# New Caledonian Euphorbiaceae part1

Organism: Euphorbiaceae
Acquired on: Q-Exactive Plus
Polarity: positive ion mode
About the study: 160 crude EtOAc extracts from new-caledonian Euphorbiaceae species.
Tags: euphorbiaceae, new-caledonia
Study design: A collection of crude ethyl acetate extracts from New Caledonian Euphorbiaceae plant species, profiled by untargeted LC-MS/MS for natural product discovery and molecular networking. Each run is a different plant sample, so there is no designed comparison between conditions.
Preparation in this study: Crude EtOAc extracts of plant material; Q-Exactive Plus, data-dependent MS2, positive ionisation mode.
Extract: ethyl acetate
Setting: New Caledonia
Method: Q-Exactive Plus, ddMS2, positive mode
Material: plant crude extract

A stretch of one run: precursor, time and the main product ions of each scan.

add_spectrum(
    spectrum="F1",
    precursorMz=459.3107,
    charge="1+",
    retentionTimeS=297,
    Mz=[285.1851, 203.1795, 201.1641, 189.1634, 187.1487, 177.1637, 163.1481, 161.1326, 159.1167, 149.1323, 147.1166, 145.1011, 137.1325, 135.1166, 135.0806, 133.1011, 127.1118, 123.1168, 121.1013, 119.0856, 109.1014, 107.0857, 95.0858, 93.0702, 83.0860, 81.0703, 69.0704, 63.9625],
    i=[118, 200, 125, 200, 119, 536, 133, 236, 155, 205, 306, 187, 339, 396, 283, 276, 273, 325, 768, 997, 949, 618, 999, 268, 171, 363, 174, 352]
)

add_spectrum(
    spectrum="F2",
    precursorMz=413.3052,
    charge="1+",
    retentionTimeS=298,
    Mz=[205.1587, 203.1792, 201.1637, 189.1638, 187.1479, 175.1483, 173.1326, 171.1156, 163.1481, 161.1321, 159.1168, 149.1325, 147.1166, 145.1011, 137.1319, 135.1167, 133.1009, 123.1168, 121.1012, 119.0855, 109.1014, 107.0857, 105.0700, 95.0859, 93.0702, 83.0859, 81.0703, 69.0702],
    i=[89, 260, 69, 195, 215, 230, 107, 89, 125, 999, 215, 109, 454, 211, 79, 466, 476, 107, 514, 330, 466, 499, 124, 726, 217, 82, 321, 71]
)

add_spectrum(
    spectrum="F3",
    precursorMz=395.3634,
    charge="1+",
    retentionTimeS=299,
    Mz=[395.3628, 378.3549, 377.3522, 312.1205, 311.1169, 198.2047, 198.1852, 197.2010, 182.1538, 180.1742, 163.1473, 161.1322, 147.1162, 121.1012, 107.0859, 98.0967, 96.0812, 95.0860, 83.0859, 81.0703, 69.0704, 57.0705],
    i=[302, 47, 419, 27, 342, 43, 61, 999, 97, 67, 43, 21, 22, 34, 31, 646, 24, 23, 28, 34, 27, 24]
)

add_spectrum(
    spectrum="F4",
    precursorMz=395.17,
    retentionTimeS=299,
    Mz=[377.3525, 311.1169, 198.2049, 198.1851, 197.2011, 182.1535, 180.1742, 163.1478, 147.1165, 145.1009, 121.1012, 109.1014, 107.0855, 98.0967, 95.0859, 93.0700, 83.0857, 81.0703, 69.0702, 57.0705],
    i=[527, 420, 27, 61, 999, 142, 66, 39, 31, 28, 43, 28, 28, 761, 38, 28, 25, 35, 27, 24]
)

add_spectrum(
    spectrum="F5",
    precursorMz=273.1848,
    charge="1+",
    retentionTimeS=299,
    Mz=[273.1861, 257.1531, 255.1741, 215.1423, 215.1066, 213.1270, 201.1269, 199.1116, 189.1273, 189.0905, 188.1148, 187.1115, 185.0959, 175.1114, 173.0959, 171.0802, 163.0754, 161.0959, 159.0804, 147.0803, 121.0647, 109.1014, 99.0807, 95.0858, 85.0652, 83.0859, 69.0704, 55.0549],
    i=[99, 110, 240, 140, 83, 103, 136, 221, 124, 69, 55, 999, 518, 140, 224, 139, 48, 377, 118, 362, 152, 47, 60, 57, 81, 182, 40, 119]
)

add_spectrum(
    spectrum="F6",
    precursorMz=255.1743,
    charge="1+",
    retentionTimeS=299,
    Mz=[255.1739, 240.1504, 227.1424, 226.1348, 213.1270, 212.1192, 211.1117, 200.1154, 199.1114, 187.1114, 186.0995, 185.0958, 175.1114, 173.0958, 171.0801, 161.0958, 159.0803, 147.0802, 135.0803, 121.0648, 109.1013, 95.0858, 83.0859, 81.0704, 72.0812, 69.0704, 67.0546, 55.0549],
    i=[739, 38, 129, 184, 413, 74, 40, 62, 741, 93, 72, 999, 75, 204, 276, 361, 148, 451, 81, 146, 207, 276, 72, 78, 40, 71, 31, 83]
)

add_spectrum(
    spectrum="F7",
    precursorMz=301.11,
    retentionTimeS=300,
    Mz=[301.1064, 286.0836, 283.0948, 273.1115, 271.0597, 270.0869, 269.0805, 259.0963, 258.0886, 255.2096, 255.0641, 254.0575, 242.0907, 242.0567, 241.0857, 227.0700, 226.0622, 213.0915, 210.0670, 151.0752, 151.0387, 137.0596, 119.0856, 109.1012, 109.0650, 107.0858, 95.0857, 81.0701],
    i=[852, 277, 65, 48, 71, 107, 412, 159, 54, 72, 97, 220, 67, 57, 999, 87, 383, 81, 53, 112, 51, 481, 49, 41, 44, 56, 43, 44]
)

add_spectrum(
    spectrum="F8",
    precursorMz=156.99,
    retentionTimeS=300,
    Mz=[133.9746, 125.0025, 116.9725, 115.9642, 110.0714, 106.9922, 97.0079, 92.9485, 78.9975, 74.9381, 72.9376],
    i=[203, 225, 25, 999, 23, 160, 69, 97, 36, 314, 22]
)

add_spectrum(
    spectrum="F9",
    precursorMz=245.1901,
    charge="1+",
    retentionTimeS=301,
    Mz=[245.1891, 199.1489, 189.1272, 176.1149, 175.1116, 162.0993, 161.0959, 148.0838, 147.1165, 147.0804, 135.0801, 121.0648, 57.0706],
    i=[142, 29, 166, 28, 708, 66, 970, 56, 27, 999, 26, 107, 88]
)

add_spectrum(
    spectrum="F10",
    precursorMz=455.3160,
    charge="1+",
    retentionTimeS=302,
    Mz=[203.1794, 201.1636, 191.1792, 189.1638, 187.1480, 185.1325, 177.1635, 175.1483, 171.1172, 163.1483, 161.1324, 159.1167, 149.1322, 147.1168, 145.1011, 137.1323, 135.1169, 133.1012, 123.1171, 121.1013, 119.0857, 109.1014, 107.0858, 105.0700, 95.0859, 93.0703, 81.0704, 69.0704],
    i=[585, 234, 216, 768, 255, 175, 387, 245, 168, 297, 349, 244, 273, 477, 201, 195, 497, 491, 239, 833, 581, 833, 875, 223, 999, 310, 386, 194]
)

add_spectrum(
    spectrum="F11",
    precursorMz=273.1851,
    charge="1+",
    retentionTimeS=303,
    Mz=[273.1847, 257.1540, 255.1740, 215.1425, 213.1286, 201.1281, 199.1121, 189.1274, 189.0910, 188.1158, 187.1118, 185.0963, 175.1121, 173.0966, 171.0809, 161.0962, 159.1173, 159.0802, 147.0806, 121.0652, 109.1017, 99.0810, 95.0860, 85.0655, 83.0858, 69.0705, 57.0705, 55.0551],
    i=[127, 56, 323, 166, 96, 114, 215, 167, 46, 55, 999, 609, 123, 230, 140, 471, 39, 160, 347, 146, 53, 96, 60, 120, 234, 48, 42, 176]
)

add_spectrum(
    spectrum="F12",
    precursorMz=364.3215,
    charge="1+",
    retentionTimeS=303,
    Mz=[364.3211, 272.2585, 257.2672, 256.2635, 254.2478, 242.2477, 118.0866, 102.0918, 92.0582, 91.0547, 88.0762, 86.0607, 57.0706],
    i=[288, 370, 22, 550, 40, 124, 67, 42, 21, 999, 86, 26, 25]
)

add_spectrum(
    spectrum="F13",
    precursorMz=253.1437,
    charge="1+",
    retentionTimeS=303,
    Mz=[253.1425, 236.1362, 235.1329, 221.1128, 220.1095, 207.1381, 205.0860, 204.1145, 193.1221, 193.0860, 192.1145, 192.0782, 183.1016, 182.0938, 179.1066, 178.0626, 175.1117, 166.0945, 165.0911, 153.0912, 152.0832, 151.0755, 135.0805],
    i=[28, 22, 316, 74, 999, 354, 79, 117, 25, 302, 25, 133, 63, 133, 45, 149, 24, 28, 632, 36, 52, 55, 36]
)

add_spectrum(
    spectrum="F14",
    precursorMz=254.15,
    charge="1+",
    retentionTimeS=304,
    Mz=[236.1363, 235.1328, 221.1128, 220.1095, 208.1414, 207.1380, 206.0912, 205.1170, 205.0861, 204.1146, 194.0894, 193.1217, 193.0859, 192.1143, 192.0781, 183.1010, 182.0938, 179.1067, 179.0660, 178.0625, 175.1117, 166.0944, 165.0911, 153.0912, 152.0833, 151.0754, 135.0805],
    i=[94, 263, 282, 999, 102, 310, 32, 38, 111, 109, 72, 24, 286, 30, 128, 77, 128, 45, 31, 147, 32, 130, 667, 36, 61, 45, 56]
)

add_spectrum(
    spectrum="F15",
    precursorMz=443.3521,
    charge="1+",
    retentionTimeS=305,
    Mz=[397.3481, 217.1947, 203.1793, 201.1637, 191.1792, 189.1638, 187.1480, 177.1632, 175.1481, 163.1482, 161.1324, 159.1172, 149.1324, 147.1169, 137.1325, 135.1169, 133.1010, 123.1169, 121.1014, 119.0856, 109.1014, 107.0859, 105.0702, 95.0859, 83.0860, 81.0704, 69.0704, 64.0033],
    i=[153, 246, 281, 194, 561, 876, 240, 180, 999, 390, 265, 148, 325, 239, 476, 412, 233, 365, 342, 229, 563, 322, 213, 849, 137, 530, 131, 312]
)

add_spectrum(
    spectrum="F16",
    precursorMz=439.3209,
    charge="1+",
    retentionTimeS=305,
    Mz=[217.1950, 205.1954, 203.1795, 203.1427, 191.1794, 189.1637, 189.1277, 185.1324, 175.1482, 173.1326, 171.1167, 161.1319, 159.1168, 149.1324, 147.1166, 137.1324, 135.1169, 133.1014, 123.1169, 121.1014, 119.0856, 109.1014, 107.0859, 105.0702, 95.0859, 85.0653, 81.0705, 69.0703],
    i=[338, 353, 449, 613, 619, 419, 350, 521, 310, 323, 642, 493, 357, 410, 588, 274, 760, 540, 434, 818, 477, 731, 498, 286, 999, 364, 581, 292]
)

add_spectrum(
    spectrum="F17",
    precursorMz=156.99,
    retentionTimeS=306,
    Mz=[133.9746, 125.0026, 115.9642, 110.0714, 106.9921, 97.0079, 92.9484, 78.9975, 74.9380, 72.9376],
    i=[197, 180, 999, 25, 143, 63, 107, 25, 306, 26]
)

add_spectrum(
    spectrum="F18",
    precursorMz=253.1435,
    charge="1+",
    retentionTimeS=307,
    Mz=[253.1429, 236.1365, 235.1325, 221.1128, 220.1091, 207.1378, 206.0926, 205.0854, 204.1144, 193.1224, 193.0856, 192.1140, 192.0779, 183.1013, 182.0936, 179.1062, 178.0623, 166.0940, 165.0909, 153.0907, 152.0831, 151.0753, 135.0804],
    i=[29, 24, 329, 64, 999, 303, 24, 85, 121, 20, 261, 31, 107, 63, 106, 33, 124, 31, 559, 32, 67, 49, 38]
)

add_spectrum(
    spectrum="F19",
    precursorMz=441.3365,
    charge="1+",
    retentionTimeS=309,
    Mz=[227.1792, 223.1330, 217.1586, 215.1426, 199.1477, 191.1792, 187.1476, 185.1322, 177.1270, 173.1322, 159.1166, 149.1322, 147.1167, 137.1323, 135.1167, 133.1011, 123.1168, 121.1012, 119.0856, 109.1013, 107.0857, 95.0858, 85.0652, 83.0859, 81.0703, 69.0704, 67.0548, 57.0705],
    i=[83, 101, 80, 179, 108, 92, 98, 103, 99, 92, 100, 152, 101, 991, 139, 113, 464, 158, 107, 438, 120, 999, 109, 126, 688, 145, 89, 99]
)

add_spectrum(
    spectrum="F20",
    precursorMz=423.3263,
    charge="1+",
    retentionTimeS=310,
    Mz=[423.3259, 377.3202, 213.1636, 201.1637, 191.1792, 189.1636, 187.1480, 185.1324, 175.1481, 173.1323, 161.1323, 159.1167, 149.1323, 147.1167, 145.1011, 137.1324, 135.1168, 133.1012, 123.1169, 121.1013, 119.0856, 109.1014, 107.0857, 105.0701, 95.0859, 93.0702, 81.0703, 69.0704],
    i=[256, 547, 343, 261, 394, 428, 999, 298, 315, 339, 461, 376, 327, 429, 295, 286, 409, 666, 570, 470, 453, 692, 401, 353, 903, 251, 538, 272]
)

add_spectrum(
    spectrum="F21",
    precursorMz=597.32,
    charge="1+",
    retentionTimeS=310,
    Mz=[533.2774, 532.2652, 531.2614, 515.2324, 514.2548, 513.2506, 499.2296, 498.2265, 497.2188, 479.2518, 478.2479, 477.2439, 462.2171, 323.0783, 311.0788, 116.9720],
    i=[66, 140, 999, 88, 89, 602, 32, 254, 389, 55, 173, 34, 22, 76, 61, 31]
)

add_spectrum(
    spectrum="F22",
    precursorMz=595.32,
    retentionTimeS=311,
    Mz=[554.2913, 536.2817, 531.2772, 513.2659, 495.2554, 479.2245, 478.2480, 477.2445, 476.2492, 475.2287, 462.2191, 461.2136, 63.8985],
    i=[74, 110, 62, 25, 123, 33, 123, 999, 34, 77, 25, 124, 70]
)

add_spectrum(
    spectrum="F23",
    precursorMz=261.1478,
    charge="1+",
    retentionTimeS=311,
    Mz=[261.1497, 243.1373, 216.1461, 215.1780, 215.1427, 199.1477, 197.1323, 187.1476, 177.0909, 173.1322, 171.1165, 159.0805, 157.1008, 155.0851, 145.1006, 143.0851, 131.0852, 107.0857, 93.0701, 91.0544, 85.0651],
    i=[32, 62, 76, 32, 999, 130, 194, 32, 56, 177, 174, 49, 56, 21, 59, 35, 42, 21, 23, 34, 188]
)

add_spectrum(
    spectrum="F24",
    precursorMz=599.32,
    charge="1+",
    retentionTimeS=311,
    Mz=[535.2720, 534.2615, 533.2579, 532.2650, 531.2576, 517.2166, 516.2471, 515.2471, 514.2535, 500.2229, 499.2187, 498.2228, 497.2182, 432.2296, 414.2214, 325.0748, 324.0827, 313.0746, 118.9679],
    i=[72, 138, 999, 384, 64, 89, 129, 694, 242, 251, 444, 216, 26, 28, 23, 59, 23, 65, 45]
)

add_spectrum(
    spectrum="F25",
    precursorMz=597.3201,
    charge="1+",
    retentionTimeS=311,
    Mz=[534.2775, 533.2596, 532.2642, 531.2611, 517.2266, 516.2346, 515.2427, 514.2533, 513.2504, 500.2219, 499.2243, 498.2249, 497.2185, 479.2519, 467.2447, 324.0811, 323.0777, 311.0779, 116.9720],
    i=[71, 265, 552, 999, 27, 28, 272, 386, 679, 78, 175, 503, 474, 53, 26, 22, 91, 72, 62]
)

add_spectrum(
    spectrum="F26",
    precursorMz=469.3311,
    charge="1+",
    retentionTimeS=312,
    Mz=[469.3335, 243.1382, 203.1792, 199.1481, 189.1633, 177.1633, 175.1484, 173.1325, 163.1481, 161.1321, 159.1172, 149.1325, 147.1164, 145.1007, 137.1325, 135.1166, 133.1015, 123.1169, 121.1013, 119.0857, 109.1014, 107.0858, 95.0859, 93.0703, 83.0860, 81.0704, 69.0705, 57.0704],
    i=[426, 132, 277, 138, 283, 181, 146, 132, 136, 170, 155, 167, 243, 156, 705, 225, 190, 409, 523, 234, 699, 394, 999, 190, 176, 600, 189, 152]
)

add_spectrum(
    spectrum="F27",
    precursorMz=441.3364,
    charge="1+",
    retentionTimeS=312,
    Mz=[227.1790, 223.1327, 215.1437, 191.1792, 187.1477, 185.1322, 177.1272, 173.1321, 163.1483, 149.1325, 147.1168, 137.1324, 135.1168, 133.1011, 123.1170, 121.1012, 119.0857, 109.1014, 107.0857, 105.0701, 95.0858, 85.0652, 83.0859, 81.0704, 69.0704, 63.9601, 63.9562, 57.0705],
    i=[123, 101, 168, 88, 167, 135, 101, 87, 92, 128, 90, 999, 156, 100, 473, 187, 122, 422, 144, 95, 958, 124, 149, 685, 136, 183, 161, 123]
)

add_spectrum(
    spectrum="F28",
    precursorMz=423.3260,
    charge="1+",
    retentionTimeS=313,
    Mz=[423.3275, 377.3203, 213.1638, 203.1791, 201.1642, 191.1792, 189.1638, 187.1480, 185.1326, 175.1483, 173.1324, 161.1323, 159.1169, 149.1323, 147.1167, 145.1014, 137.1324, 135.1169, 133.1012, 123.1171, 121.1012, 119.0856, 109.1014, 107.0859, 105.0703, 95.0859, 81.0704, 69.0705],
    i=[298, 502, 334, 283, 302, 415, 395, 761, 336, 382, 409, 466, 340, 360, 494, 348, 429, 432, 524, 581, 530, 461, 884, 553, 405, 999, 629, 349]
)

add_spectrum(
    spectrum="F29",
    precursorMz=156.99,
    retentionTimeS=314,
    Mz=[133.9746, 125.0026, 116.9730, 115.9642, 110.0715, 106.9922, 97.0079, 92.9485, 78.9976, 74.9381, 72.9377],
    i=[214, 177, 22, 999, 27, 148, 55, 103, 27, 323, 22]
)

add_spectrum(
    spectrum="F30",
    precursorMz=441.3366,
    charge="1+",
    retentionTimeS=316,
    Mz=[223.1326, 215.1431, 199.1476, 187.1481, 185.1327, 177.1273, 173.1329, 171.1170, 161.1326, 159.1166, 149.1326, 147.1170, 137.1324, 135.1167, 133.1011, 123.1169, 121.1015, 109.1013, 107.0856, 95.0858, 93.0703, 85.0652, 83.0859, 81.0703, 69.0704, 67.0548, 63.9540, 57.0705],
    i=[85, 199, 133, 97, 115, 117, 99, 88, 87, 84, 124, 92, 999, 134, 82, 391, 151, 487, 93, 945, 83, 111, 123, 672, 173, 115, 165, 105]
)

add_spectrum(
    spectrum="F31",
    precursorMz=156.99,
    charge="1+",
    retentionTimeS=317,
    Mz=[133.9746, 125.0025, 115.9642, 110.0715, 106.9922, 97.0079, 92.9484, 78.9975, 74.9380],
    i=[205, 166, 999, 23, 128, 55, 108, 24, 319]
)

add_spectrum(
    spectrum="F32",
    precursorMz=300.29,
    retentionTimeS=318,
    Mz=[300.2892, 283.2051, 282.2786, 255.2099, 199.1481, 185.1324, 171.1165, 163.0756, 159.1168, 147.1162, 147.0802, 145.1011, 135.1166, 133.1011, 123.1169, 121.1010, 119.0856, 109.1012, 107.0856, 104.0708, 95.0858, 85.1016, 83.0858, 81.0704, 71.0860, 69.0704, 58.0658, 57.0705],
    i=[999, 129, 93, 127, 78, 77, 113, 127, 113, 80, 100, 80, 186, 193, 136, 154, 96, 157, 141, 593, 219, 82, 88, 155, 148, 85, 358, 166]
)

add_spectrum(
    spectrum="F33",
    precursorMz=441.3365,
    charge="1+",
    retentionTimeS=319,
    Mz=[215.1426, 199.1489, 191.1792, 187.1478, 185.1330, 177.1271, 173.1320, 163.1485, 161.1324, 159.1165, 149.1325, 147.1168, 145.1012, 137.1323, 135.1167, 133.1014, 123.1169, 121.1013, 119.0856, 109.1013, 107.0858, 95.0858, 93.0703, 85.0651, 83.0860, 81.0703, 69.0705, 63.9314],
    i=[193, 122, 164, 115, 127, 104, 118, 112, 180, 113, 212, 210, 117, 855, 222, 153, 419, 278, 123, 471, 247, 999, 118, 105, 134, 676, 140, 255]
)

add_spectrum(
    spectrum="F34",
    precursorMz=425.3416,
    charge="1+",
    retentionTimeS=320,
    Mz=[217.1947, 203.1792, 201.1635, 191.1793, 189.1636, 187.1479, 175.1480, 173.1324, 163.1480, 161.1324, 159.1167, 149.1324, 147.1167, 145.1010, 137.1323, 135.1167, 133.1012, 131.0856, 123.1168, 121.1013, 119.0857, 109.1013, 107.0858, 105.0701, 95.0858, 93.0703, 81.0703, 69.0704],
    i=[298, 257, 147, 336, 515, 206, 278, 206, 304, 999, 374, 362, 608, 218, 292, 595, 715, 151, 391, 650, 349, 654, 527, 319, 908, 287, 559, 206]
)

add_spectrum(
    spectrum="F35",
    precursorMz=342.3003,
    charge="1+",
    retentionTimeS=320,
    Mz=[298.2747, 280.2632, 262.2522, 250.2527, 121.1012, 119.0856, 109.1016, 107.0860, 97.1014, 95.0857, 93.0702, 88.0761, 86.0602, 83.0860, 81.0703, 79.0547, 69.0704, 67.0548, 60.0450, 57.0705, 56.0501, 55.0548],
    i=[68, 153, 36, 38, 50, 40, 70, 35, 32, 106, 46, 629, 37, 69, 133, 38, 85, 77, 999, 41, 34, 21]
)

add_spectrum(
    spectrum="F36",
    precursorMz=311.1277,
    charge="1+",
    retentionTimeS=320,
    Mz=[311.1275, 296.1038, 284.1358, 283.1326, 269.1158, 269.0806, 267.1017, 265.1221, 256.1410, 255.1376, 241.0856, 237.1275, 227.1063, 213.0911, 98.0967, 63.9953],
    i=[279, 68, 56, 579, 22, 116, 24, 29, 90, 999, 32, 39, 71, 30, 29, 31]
)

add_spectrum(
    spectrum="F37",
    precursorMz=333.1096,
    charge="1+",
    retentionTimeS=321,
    Mz=[333.1095, 274.8058, 195.8263, 78.8759, 63.9621, 63.9582, 60.0449],
    i=[999, 43, 29, 28, 264, 247, 135]
)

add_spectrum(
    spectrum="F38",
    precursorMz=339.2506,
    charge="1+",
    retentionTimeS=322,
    Mz=[339.2509, 317.3463, 185.8857, 161.1319, 133.1015, 121.1016, 119.0850, 97.1017, 95.0859, 94.0655, 83.0856, 79.0547, 69.0704, 60.0451],
    i=[999, 47, 55, 47, 48, 66, 58, 56, 111, 48, 53, 46, 93, 79]
)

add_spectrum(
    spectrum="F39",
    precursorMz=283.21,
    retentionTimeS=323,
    Mz=[265.1952, 255.2107, 236.8788, 231.8988, 213.1642, 213.1271, 185.1327, 171.1172, 159.1167, 157.1011, 147.1161, 147.0802, 145.1012, 145.0645, 135.1168, 133.1010, 123.1169, 121.1013, 119.0858, 109.1012, 107.0856, 95.0858, 93.0702, 83.0860, 81.0704, 69.0704, 57.0706, 55.0548],
    i=[602, 652, 456, 611, 472, 416, 544, 503, 430, 418, 444, 999, 538, 392, 765, 681, 602, 610, 704, 645, 565, 902, 381, 540, 833, 885, 521, 480]
)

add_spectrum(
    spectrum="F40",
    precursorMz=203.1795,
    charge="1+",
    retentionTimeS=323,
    Mz=[203.1794, 185.1326, 175.1478, 161.1323, 159.1167, 157.1008, 148.1202, 147.1167, 145.1008, 143.0854, 135.1170, 133.1011, 123.1170, 121.1013, 119.0856, 109.1013, 107.0857, 105.0701, 95.0858, 93.0702, 91.0546, 84.9600, 81.0704, 69.0704, 67.0548, 64.0348, 64.0312, 55.0548],
    i=[999, 52, 112, 246, 50, 52, 24, 516, 48, 109, 22, 340, 87, 207, 333, 452, 338, 253, 558, 168, 57, 88, 230, 54, 68, 154, 29, 27]
)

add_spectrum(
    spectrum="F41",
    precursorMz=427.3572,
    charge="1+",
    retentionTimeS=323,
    Mz=[201.1636, 191.1423, 189.1637, 187.1470, 179.1430, 175.1479, 173.1320, 163.1478, 161.1323, 159.1167, 149.1321, 147.1168, 137.1322, 137.0962, 135.1169, 133.1011, 123.1169, 123.0804, 121.1013, 119.0857, 111.0807, 109.1014, 107.0857, 105.0701, 95.0858, 93.0703, 81.0703, 69.0703],
    i=[158, 207, 149, 180, 534, 174, 280, 235, 792, 224, 531, 314, 220, 179, 745, 423, 496, 145, 614, 390, 303, 999, 903, 186, 865, 337, 468, 145]
)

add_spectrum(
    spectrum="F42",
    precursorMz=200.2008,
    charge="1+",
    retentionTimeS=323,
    Mz=[200.2007, 159.1166, 157.1008, 146.9613, 145.1007, 135.9451, 130.1228, 128.9508, 116.1072, 107.0856, 102.0916, 100.0758, 97.1014, 95.0858, 88.0761, 85.1014, 83.0859, 81.0703, 74.0969, 74.0605, 71.0860, 71.0495, 69.0704, 57.0705, 55.0548],
    i=[999, 15, 9, 8, 14, 7, 13, 20, 46, 9, 140, 18, 10, 11, 246, 11, 22, 8, 17, 57, 41, 11, 17, 116, 9]
)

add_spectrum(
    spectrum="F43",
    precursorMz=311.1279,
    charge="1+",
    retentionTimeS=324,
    Mz=[311.1273, 293.2106, 284.1365, 283.1328, 269.0810, 268.3008, 256.1423, 255.1377, 241.0860, 227.1067, 209.1171, 161.0595, 142.9388, 98.0966, 97.1012, 69.0704, 57.0704],
    i=[254, 56, 32, 525, 109, 34, 63, 999, 32, 56, 61, 21, 30, 216, 20, 20, 20]
)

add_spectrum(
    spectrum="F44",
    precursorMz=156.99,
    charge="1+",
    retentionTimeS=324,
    Mz=[133.9746, 125.0026, 115.9642, 110.0715, 106.9922, 97.0080, 92.9485, 78.9975, 74.9381],
    i=[196, 163, 999, 21, 118, 59, 103, 24, 316]
)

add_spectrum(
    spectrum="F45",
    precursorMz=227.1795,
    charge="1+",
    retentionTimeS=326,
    Mz=[227.1792, 212.1560, 199.1476, 198.1402, 186.1371, 185.1324, 184.1242, 183.1167, 172.1213, 171.1166, 170.1089, 169.1013, 159.1167, 157.1011, 156.0933, 145.1012, 143.0854, 133.1012, 131.0855, 129.0698, 121.1013, 119.0856, 107.0858, 105.0702, 95.0858, 93.0702, 69.0704, 55.0549],
    i=[999, 27, 73, 48, 32, 214, 36, 68, 33, 357, 38, 28, 172, 229, 45, 93, 225, 58, 161, 55, 52, 76, 64, 41, 26, 35, 36, 33]
)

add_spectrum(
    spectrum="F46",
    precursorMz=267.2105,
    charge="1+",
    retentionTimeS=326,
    Mz=[267.2105, 225.1638, 211.1480, 197.1323, 185.1323, 183.1167, 173.1324, 171.1166, 169.1012, 161.1319, 159.1167, 157.1012, 155.0854, 147.1167, 145.1012, 143.0860, 133.1012, 131.0856, 121.1013, 119.0856, 109.1014, 107.0858, 105.0701, 95.0859, 93.0703, 81.0704, 69.0705, 55.0548],
    i=[999, 221, 414, 389, 265, 250, 112, 153, 198, 58, 182, 136, 109, 120, 164, 77, 164, 119, 115, 174, 132, 106, 97, 122, 88, 87, 86, 59]
)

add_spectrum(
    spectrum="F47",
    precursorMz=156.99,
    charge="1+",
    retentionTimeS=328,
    Mz=[133.9746, 125.0025, 116.9727, 115.9642, 110.0715, 106.9922, 97.0079, 92.9484, 74.9380, 72.9377],
    i=[192, 125, 21, 999, 21, 88, 37, 106, 305, 21]
)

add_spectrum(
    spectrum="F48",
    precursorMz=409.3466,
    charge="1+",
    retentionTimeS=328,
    Mz=[215.1794, 213.1635, 203.1795, 201.1634, 189.1637, 187.1480, 177.1638, 175.1479, 173.1321, 161.1324, 149.1325, 147.1169, 145.1012, 139.1116, 137.1325, 135.1169, 133.1012, 123.1167, 121.1013, 119.0855, 109.1014, 107.0857, 105.0699, 95.0859, 93.0702, 81.0704, 69.0705, 63.9654],
    i=[338, 219, 186, 240, 323, 439, 375, 287, 264, 246, 377, 398, 241, 373, 237, 364, 358, 211, 556, 301, 562, 474, 222, 999, 257, 544, 183, 262]
)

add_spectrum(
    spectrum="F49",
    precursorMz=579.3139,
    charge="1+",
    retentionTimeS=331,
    Mz=[579.3145, 420.2065, 419.2042, 400.2526, 399.2506, 217.1591, 204.0557, 203.0525, 183.0992, 65.0742],
    i=[210, 37, 420, 43, 571, 104, 40, 999, 260, 42]
)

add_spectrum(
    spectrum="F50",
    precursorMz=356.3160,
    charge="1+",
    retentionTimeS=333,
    Mz=[298.2729, 280.2634, 262.2534, 250.2519, 133.1008, 123.1170, 121.1013, 119.0856, 109.1013, 107.0858, 105.0702, 102.0917, 100.0759, 97.1016, 95.0859, 93.0702, 83.0861, 81.0704, 79.0546, 72.0814, 72.0450, 69.0705, 67.0549, 60.0451, 58.0657, 57.0705, 56.0501, 55.0549],
    i=[71, 186, 28, 29, 29, 30, 36, 29, 52, 45, 60, 516, 41, 37, 118, 41, 51, 130, 40, 26, 30, 74, 85, 999, 25, 35, 31, 36]
)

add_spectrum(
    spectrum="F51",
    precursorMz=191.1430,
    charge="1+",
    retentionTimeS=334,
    Mz=[191.1430, 174.1359, 173.1324, 163.0269, 158.1088, 149.1324, 147.1167, 145.1011, 144.0930, 135.1167, 133.1009, 131.0855, 121.1012, 119.0857, 117.0700, 109.1015, 107.0859, 105.9632, 105.0701, 95.0858, 93.0703, 91.0545, 81.0704, 79.0548, 69.0704, 67.0546, 55.0550],
    i=[49, 73, 999, 32, 52, 28, 38, 243, 25, 81, 27, 420, 98, 77, 73, 39, 62, 36, 124, 86, 118, 39, 84, 32, 38, 26, 35]
)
